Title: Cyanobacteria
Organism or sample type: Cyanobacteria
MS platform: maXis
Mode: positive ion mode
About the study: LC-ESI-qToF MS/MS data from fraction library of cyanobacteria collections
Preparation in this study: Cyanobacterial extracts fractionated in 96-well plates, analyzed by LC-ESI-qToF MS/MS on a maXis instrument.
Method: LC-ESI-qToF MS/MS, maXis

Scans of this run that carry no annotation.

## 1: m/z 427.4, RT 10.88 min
> 227.0 | 999
> 427.3 | 282
> 159.0 | 145
> 425.3 | 135
> 362.9 | 100
> 358.2 | 56
> 385.2 | 56
> 294.9 | 53
> 424.5 | 53
> 161.0 | 52
> 425.5 | 51
> 349.3 | 50
> 184.1 | 47
> 184.9 | 46

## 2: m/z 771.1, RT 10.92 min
> 227.0 | 999
> 498.9 | 649
> 566.9 | 559
> 430.9 | 528
> 634.9 | 308
> 362.9 | 270
> 159.0 | 195
> 431.9 | 130
> 499.9 | 103
> 702.9 | 93
> 295.0 | 85
> 567.9 | 84
> 635.9 | 84
> 753.5 | 82

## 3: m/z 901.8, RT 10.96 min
> 227.0 | 999
> 362.9 | 429
> 430.9 | 271
> 659.3 | 202
> 770.9 | 188
> 901.5 | 186
> 634.9 | 158
> 702.9 | 150
> 566.9 | 146
> 660.3 | 135
> 294.9 | 117
> 134.0 | 109
> 620.5 | 103
> 562.8 | 99

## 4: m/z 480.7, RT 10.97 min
> 480.6 | 999
> 227.0 | 29
> 255.3 | 29
> 159.0 | 28
> 366.9 | 28
> 405.2 | 28
> 347.9 | 28
> 378.9 | 28
> 168.4 | 26
> 439.2 | 25
> 329.9 | 24
> 396.8 | 24
> 228.3 | 24
> 435.4 | 24

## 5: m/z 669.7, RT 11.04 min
> 669.5 | 999
> 670.0 | 457
> 227.0 | 280
> 362.9 | 122
> 430.9 | 91
> 498.9 | 88
> 159.0 | 63
> 228.0 | 49
> 667.1 | 46
> 667.5 | 46
> 566.9 | 41
> 669.7 | 35
> 214.2 | 35
> 364.9 | 32

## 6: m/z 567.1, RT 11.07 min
> 362.9 | 999
> 227.0 | 951
> 430.9 | 610
> 159.0 | 296
> 294.9 | 276
> 363.9 | 199
> 498.9 | 93
> 259.0 | 61
> 362.7 | 61
> 188.1 | 56
> 111.8 | 54
> 530.5 | 54
> 566.9 | 54
> 362.9 | 53

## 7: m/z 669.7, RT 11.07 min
> 669.5 | 999
> 670.0 | 873
> 226.9 | 277
> 430.9 | 128
> 362.9 | 97
> 294.9 | 64
> 269.0 | 61
> 667.5 | 57
> 159.0 | 52
> 265.5 | 52
> 667.8 | 50
> 634.9 | 46
> 146.1 | 44
> 260.9 | 43

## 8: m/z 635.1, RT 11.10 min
> 430.9 | 999
> 362.9 | 844
> 227.0 | 838
> 159.0 | 337
> 633.4 | 305
> 294.9 | 187
> 498.9 | 144
> 566.9 | 131
> 127.1 | 102
> 633.3 | 98
> 632.8 | 95
> 370.7 | 93
> 137.1 | 91
> 331.2 | 91

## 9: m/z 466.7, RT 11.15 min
> 466.5 | 999
> 430.9 | 175
> 242.3 | 141
> 266.0 | 99
> 193.1 | 98
> 151.6 | 84
> 464.8 | 84
> 101.1 | 83
> 228.0 | 77
> 227.0 | 76
> 270.3 | 76
> 175.9 | 74
> 464.3 | 74
> 466.8 | 74

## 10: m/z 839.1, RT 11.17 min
> 227.0 | 999
> 702.9 | 399
> 566.9 | 344
> 159.0 | 302
> 430.9 | 268
> 362.9 | 193
> 634.9 | 165
> 838.8 | 158
> 294.9 | 156
> 326.3 | 92
> 743.4 | 90
> 837.6 | 88
> 314.3 | 87
> 85.3 | 85

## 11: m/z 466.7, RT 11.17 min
> 466.5 | 999
> 464.5 | 153
> 159.0 | 103
> 241.5 | 94
> 353.8 | 85
> 466.3 | 85
> 466.8 | 85
> 270.3 | 81
> 371.2 | 81
> 264.9 | 79
> 226.9 | 78
> 193.0 | 76
> 463.8 | 74
> 111.1 | 72

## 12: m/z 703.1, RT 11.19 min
> 227.0 | 999
> 430.9 | 656
> 362.9 | 209
> 159.0 | 158
> 566.9 | 150
> 669.5 | 98
> 701.4 | 95
> 670.0 | 86
> 294.9 | 79
> 568.9 | 73
> 571.3 | 63
> 699.0 | 63
> 117.5 | 59
> 141.0 | 58
